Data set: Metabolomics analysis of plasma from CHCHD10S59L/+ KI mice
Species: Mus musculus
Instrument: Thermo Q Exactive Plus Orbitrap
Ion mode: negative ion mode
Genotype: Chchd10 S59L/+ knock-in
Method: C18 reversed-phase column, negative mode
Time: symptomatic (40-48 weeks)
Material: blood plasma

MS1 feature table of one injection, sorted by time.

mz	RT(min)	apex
329.245	10.99	1.6e5
352.213	10.99	1.5e5
146.960	11.00	6.1e5
301.120	11.01	1.8e5
257.176	11.02	1.6e5
303.172	11.02	7.7e5
191.107	11.02	1.8e5
253.145	11.03	1.1e6
146.960	11.03	5.9e5
209.154	11.03	4.4e5
272.187	11.04	8.2e5
304.213	11.04	7.7e5
290.198	11.04	3.1e5
321.132	11.04	2.6e5
391.136	11.04	1.8e5
273.135	11.04	1.6e5
323.148	11.04	6.8e5
251.127	11.04	4.5e5
118.926	11.04	2.9e5
273.171	11.04	1.5e5
392.206	11.04	6.9e5
262.145	11.05	2.8e5
273.191	11.05	1.8e5
358.133	11.05	1.5e5
294.185	11.05	1.5e5
395.256	11.05	6.1e5
117.918	11.06	6.9e5
323.187	11.06	1.9e5
209.118	11.06	1.5e5
335.198	11.07	2.1e5
261.026	11.07	2.7e5
437.217	11.08	1.6e5
293.188	11.08	1.7e5
399.203	11.08	2.6e5
299.187	11.08	2.0e5
367.224	11.09	3.1e5
269.140	11.09	1.8e5
290.029	11.09	1.7e5
210.150	11.09	2.8e5
431.229	11.10	4.9e5
118.926	11.11	3.1e5
255.160	11.11	2.5e5
460.194	11.11	2.5e5
349.202	11.11	1.8e5
223.134	11.12	8.3e5
343.213	11.12	3.9e5
309.171	11.12	2.1e5
409.271	11.13	4.3e5
353.034	11.13	1.8e5
225.113	11.13	3.3e5
173.118	11.14	8.1e5
118.926	11.14	3.2e5
327.182	11.14	3.6e5
191.107	11.14	3.2e5
285.171	11.14	3.1e5
319.114	11.15	8.2e5
387.102	11.15	3.5e5
171.102	11.15	3.1e5
313.098	11.15	2.6e5
381.085	11.15	1.9e5
357.204	11.16	2.2e5
395.206	11.16	6.7e5
439.271	11.16	4.6e5
393.265	11.16	4.2e5
461.253	11.16	2.0e5
214.145	11.16	5.0e5
411.076	11.16	2.5e5
323.148	11.17	6.3e5
483.218	11.17	6.1e5
287.187	11.17	2.6e5
373.141	11.17	2.4e5
554.382	11.17	1.6e5
153.018	11.17	1.5e5
465.209	11.18	4.7e5
463.194	11.18	1.9e5
533.197	11.18	1.8e5
391.136	11.18	1.8e5
522.356	11.18	5.0e5
145.050	11.18	5.0e5
309.208	11.18	4.2e5
104.953	11.19	2.9e5
270.208	11.20	2.1e5
331.192	11.21	1.1e6
187.133	11.21	9.8e5
258.171	11.21	3.6e5
118.926	11.21	3.4e5
253.145	11.21	3.4e5
255.122	11.21	2.6e5
399.180	11.21	2.1e5
342.229	11.22	2.4e5
199.043	11.22	4.6e5
484.220	11.22	2.3e5
351.266	11.22	2.0e5
387.243	11.23	3.6e5
345.229	11.23	3.3e5
241.145	11.23	2.0e5
387.193	11.24	1.6e5
372.240	11.24	4.8e5
287.151	11.24	1.9e5
329.177	11.24	1.8e5
488.239	11.25	1.9e5
393.229	11.25	1.8e5
317.197	11.25	1.6e5
118.926	11.25	3.1e5
410.222	11.25	2.2e5
325.203	11.25	5.6e5
259.192	11.25	5.6e5
213.149	11.26	8.1e5
211.134	11.26	6.7e5
333.169	11.26	3.7e5
393.240	11.26	3.1e5
275.006	11.26	3.1e5
117.918	11.27	8.0e5
84.989	11.27	1.9e5
354.229	11.28	7.4e5
145.050	11.28	5.1e5
185.118	11.28	2.5e5
207.139	11.28	2.0e5
283.153	11.29	9.0e5
271.192	11.29	1.6e5
289.203	11.29	3.5e5
351.141	11.29	3.2e5
237.150	11.29	2.8e5
307.192	11.29	1.6e5
227.129	11.29	7.5e5
363.219	11.30	2.7e5
295.109	11.30	2.1e5
199.134	11.30	2.0e5
426.124	11.30	1.7e5
324.180	11.30	1.5e5
114.989	11.30	1.5e5
256.192	11.30	8.4e5
270.172	11.30	2.1e5
388.271	11.31	3.2e5
326.904	11.31	1.9e5
545.280	11.32	4.3e5
118.926	11.32	3.4e5
375.104	11.32	2.4e5
307.117	11.32	1.1e6
154.063	11.32	2.0e5
228.160	11.33	3.6e5
409.271	11.33	3.1e5
190.928	11.34	4.9e5
374.255	11.35	5.5e5
307.203	11.35	2.6e5
333.208	11.35	1.8e5
473.139	11.35	2.8e5
338.234	11.35	1.9e5
405.151	11.36	8.1e5
399.134	11.36	2.8e5
345.208	11.36	1.8e5
467.122	11.36	1.8e5
393.102	11.37	6.6e5
313.203	11.37	1.8e5
423.135	11.37	8.3e5
587.360	11.37	6.8e5
565.127	11.37	3.8e5
329.153	11.37	3.8e5
376.099	11.37	2.4e5
235.134	11.37	2.1e5
677.329	11.37	2.0e5
438.099	11.37	1.9e5
207.139	11.37	1.5e5
497.139	11.37	9.7e5
309.171	11.37	5.7e5
609.342	11.37	5.4e5
242.140	11.37	3.2e5
316.156	11.37	3.1e5
419.123	11.37	1.8e5
633.114	11.37	1.6e5
353.132	11.37	1.5e5
491.122	11.38	4.8e5
351.135	11.38	4.1e5
433.094	11.38	2.1e5
341.197	11.38	3.4e5
559.110	11.38	2.7e5
399.203	11.38	2.3e5
353.198	11.38	2.2e5
627.097	11.38	1.7e5
259.192	11.39	8.6e5
359.208	11.39	2.1e5
393.229	11.40	1.9e5
327.180	11.40	1.8e5
118.926	11.40	2.8e5
179.107	11.40	1.8e5
169.123	11.41	1.5e5
323.223	11.41	4.6e5
344.245	11.41	4.1e5
340.213	11.41	2.2e5
271.192	11.41	2.2e5
497.233	11.41	2.1e5
411.287	11.42	7.8e5
255.161	11.43	5.1e5
292.154	11.43	2.4e5
285.165	11.43	1.6e5
596.322	11.43	7.2e5
114.933	11.43	5.8e5
239.159	11.43	1.5e5
211.134	11.44	5.4e5
331.213	11.44	2.3e5
594.306	11.45	3.3e5
230.986	11.45	2.3e5
367.175	11.45	1.5e5
423.276	11.45	2.3e5
513.245	11.45	1.9e5
377.271	11.45	1.9e5
445.258	11.45	1.8e5
341.245	11.47	8.8e5
342.229	11.47	2.6e5
324.219	11.47	2.0e5
267.161	11.47	5.5e5
254.906	11.48	3.0e5
117.918	11.48	7.6e5
256.903	11.48	3.1e5
395.100	11.48	2.3e5
333.129	11.49	1.0e6
401.117	11.49	4.2e5
327.113	11.49	3.7e5
225.149	11.49	2.2e5
411.287	11.49	7.1e5
347.185	11.49	4.2e5
284.224	11.49	2.7e5
268.192	11.50	2.1e5
469.105	11.50	1.7e5
329.198	11.51	1.1e6
351.180	11.51	3.6e5
270.172	11.51	2.6e5
354.238	11.51	1.8e5
117.918	11.53	7.0e5
357.248	11.53	4.3e5
118.926	11.53	2.3e5
309.208	11.53	9.1e5
377.195	11.53	1.7e5
242.082	11.53	1.6e5
405.265	11.54	2.2e5
355.250	11.55	1.6e5
117.918	11.56	7.8e5
333.137	11.56	2.0e5
431.229	11.56	1.7e5
118.926	11.56	3.0e5
399.203	11.57	4.9e5
228.160	11.57	2.9e5
259.192	11.57	1.8e5
372.240	11.57	4.0e5
323.223	11.57	1.7e5
543.256	11.57	1.6e5
326.234	11.57	4.4e5
475.269	11.57	4.1e5
407.281	11.57	3.3e5
169.123	11.57	1.9e5
295.155	11.57	1.8e5
394.891	11.57	1.8e5
187.133	11.58	7.6e5
349.203	11.58	2.8e5
403.234	11.58	1.8e5
421.222	11.58	1.8e5
341.234	11.58	4.5e5
352.250	11.58	3.3e5
255.122	11.58	1.6e5
227.165	11.59	1.0e6
201.149	11.60	4.3e5
338.196	11.60	2.7e5
303.218	11.60	2.0e5
229.181	11.60	9.5e5
354.229	11.61	2.1e5
297.169	11.61	1.7e5
333.208	11.61	2.6e5
283.156	11.61	2.3e5
387.240	11.62	9.6e5
157.086	11.62	3.1e5
419.167	11.63	1.6e5
351.180	11.63	5.2e5
253.145	11.63	3.4e5
302.026	11.64	6.6e5
511.249	11.64	4.5e5
115.932	11.64	1.8e5
492.355	11.64	1.6e5
389.255	11.64	3.1e5
304.023	11.64	2.2e5
395.206	11.65	3.3e5
312.227	11.65	1.9e5
385.235	11.65	1.7e5
411.238	11.65	2.4e5
307.192	11.66	7.5e5
293.213	11.66	2.3e5
208.098	11.66	1.9e5
245.176	11.66	1.6e5
325.120	11.66	1.8e5
213.149	11.67	3.4e5
117.918	11.67	7.5e5
254.176	11.68	2.7e5
225.150	11.68	2.4e5
197.118	11.68	1.6e5
353.234	11.68	9.1e5
421.222	11.68	2.0e5
223.170	11.69	3.8e5
289.143	11.69	1.9e5
273.208	11.70	6.8e5
118.926	11.70	2.8e5
351.218	11.71	4.1e5
316.250	11.71	8.8e5
313.203	11.71	2.1e5
225.111	11.72	3.9e5
355.069	11.72	3.8e5
423.057	11.72	3.2e5
193.087	11.72	3.1e5
157.123	11.72	2.7e5
361.086	11.72	2.4e5
429.074	11.72	2.1e5
293.099	11.72	1.8e5
251.166	11.72	1.7e5
241.145	11.72	3.9e5
287.082	11.72	3.6e5
491.044	11.72	2.5e5
393.266	11.73	5.0e5
343.261	11.73	1.9e5
286.052	11.73	3.9e5
342.229	11.74	1.8e5
421.156	11.74	1.7e5
511.249	11.74	4.8e5
339.218	11.74	4.4e5
351.180	11.74	4.3e5
315.218	11.74	2.0e5
118.926	11.75	2.7e5
256.192	11.75	4.3e5
373.260	11.76	1.6e5
354.229	11.77	3.0e5
323.223	11.77	1.9e5
365.195	11.78	5.0e5
347.146	11.78	3.9e5
115.932	11.78	1.5e5
415.133	11.78	1.9e5
377.257	11.79	1.5e5
455.275	11.79	3.9e5
523.262	11.79	1.9e5
360.276	11.80	9.0e5
301.203	11.82	1.9e5
114.989	11.82	1.8e5
291.158	11.82	1.6e5
269.176	11.82	8.0e5
146.960	11.83	5.9e5
377.271	11.83	2.7e5
117.918	11.84	8.2e5
281.176	11.85	3.8e5
265.181	11.86	1.6e5
370.260	11.86	1.6e5
117.918	11.86	7.4e5
333.208	11.87	3.4e5
118.926	11.87	2.9e5
253.181	11.87	1.7e5
355.211	11.88	6.5e5
279.160	11.88	4.4e5
284.224	11.88	1.6e5
241.181	11.88	7.7e5
377.195	11.89	3.0e5
578.311	11.89	5.2e5
423.199	11.89	2.2e5
377.234	11.90	2.3e5
427.165	11.90	1.8e5
433.183	11.90	6.3e5
311.185	11.91	6.8e5
501.170	11.91	2.7e5
379.172	11.91	2.6e5
115.932	11.91	1.5e5
580.327	11.92	8.5e5
349.239	11.93	2.5e5
342.229	11.93	2.1e5
283.153	11.94	2.1e5
117.918	11.94	7.6e5
215.165	11.94	1.1e6
579.315	11.95	1.5e5
301.239	11.96	3.2e5
249.186	11.97	3.8e5
270.208	11.98	4.9e5
201.149	11.98	4.8e5
353.234	11.98	3.6e5
253.145	11.98	1.8e5
327.218	11.99	6.6e5
583.174	11.99	1.7e5
441.181	12.00	2.3e5
447.198	12.00	1.0e6
515.186	12.00	3.9e5
250.112	12.00	1.8e5
117.918	12.01	8.7e5
239.067	12.01	2.1e5
509.169	12.01	1.5e5
355.211	12.01	7.9e5
445.183	12.01	3.6e5
239.165	12.01	2.9e5
459.126	12.01	1.5e5
377.195	12.02	9.7e5
391.138	12.02	2.9e5
423.199	12.02	2.6e5
241.181	12.02	3.6e5
279.160	12.02	2.7e5
227.165	12.02	3.2e5
359.245	12.02	2.5e5
359.208	12.03	1.9e5
437.291	12.04	2.7e5
285.208	12.05	3.2e5
